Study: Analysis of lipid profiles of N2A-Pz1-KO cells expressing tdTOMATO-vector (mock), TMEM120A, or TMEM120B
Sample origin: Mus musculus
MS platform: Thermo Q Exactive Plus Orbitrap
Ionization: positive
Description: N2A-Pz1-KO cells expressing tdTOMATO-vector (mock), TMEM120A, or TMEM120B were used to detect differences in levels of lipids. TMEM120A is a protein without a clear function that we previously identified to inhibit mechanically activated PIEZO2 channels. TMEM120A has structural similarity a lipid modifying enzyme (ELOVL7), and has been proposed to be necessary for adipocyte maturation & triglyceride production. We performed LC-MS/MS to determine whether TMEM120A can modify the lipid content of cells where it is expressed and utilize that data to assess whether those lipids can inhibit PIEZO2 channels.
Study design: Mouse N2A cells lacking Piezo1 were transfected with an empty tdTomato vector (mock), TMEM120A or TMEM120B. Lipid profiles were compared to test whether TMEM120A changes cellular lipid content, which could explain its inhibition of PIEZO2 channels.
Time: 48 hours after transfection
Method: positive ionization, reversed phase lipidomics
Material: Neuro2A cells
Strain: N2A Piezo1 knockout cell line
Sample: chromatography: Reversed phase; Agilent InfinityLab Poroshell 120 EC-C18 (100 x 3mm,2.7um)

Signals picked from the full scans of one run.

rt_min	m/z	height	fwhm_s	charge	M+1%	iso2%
13.16	1210.8120	1.3e6	8	1	80	34
13.16	760.6276	6.9e5	7	1	45	-
13.16	1444.1758	5.0e5	7	1	85	-
13.16	1679.1271	4.8e5	8	1	67	-
13.16	915.5943	4.7e5	12	-	-	-
13.16	808.6603	3.9e5	10	-	-	-
13.16	842.5894	3.7e5	13	-	-	-
13.16	899.5994	3.4e5	12	-	-	-
13.16	725.5110	2.9e5	7	-	-	-
13.18	492.4768	5.1e5	12	-	-	-
13.18	767.5248	3.1e5	16	-	-	-
13.19	678.5419	9.9e5	15	-	-	-
13.19	662.5104	8.7e5	15	-	-	-
13.19	774.5625	8.4e5	12	1	46	-
13.19	822.5634	5.1e5	8	-	-	-
13.19	1496.0871	4.1e5	7	-	-	-
13.19	701.5114	3.5e5	12	-	-	-
13.19	804.2318	2.7e5	11	-	-	-
13.19	621.9733	2.3e5	8	-	-	-
13.20	416.3880	1.3e6	9	1	30	-
13.20	737.6389	1.3e6	12	-	-	-
13.20	1512.0973	6.1e5	12	1	77	-
13.20	746.5583	5.5e5	12	-	-	-
13.20	740.5567	5.5e5	11	-	-	-
13.20	655.5650	5.2e5	13	-	-	-
13.20	1451.0849	4.1e5	8	-	-	-
13.20	916.5982	3.9e5	7	-	-	-
13.20	605.5277	3.5e5	8	-	-	-
13.20	513.5064	3.0e5	11	-	-	-
13.20	1677.1088	2.6e5	21	-	-	-
13.20	1543.1241	2.5e5	4	-	-	-
13.20	812.5207	2.0e5	3	-	-	-
13.22	777.5629	1.4e6	11	1	48	-
13.22	739.5083	1.1e6	12	-	-	-
13.22	1462.0820	7.8e5	13	-	-	-
13.22	736.5833	7.5e5	13	-	-	-
13.22	1655.1287	4.5e5	9	1	121	45
13.22	798.5630	3.4e5	14	-	-	-
13.22	729.0557	3.2e5	4	-	-	-
13.22	766.5368	2.8e5	7	-	-	-
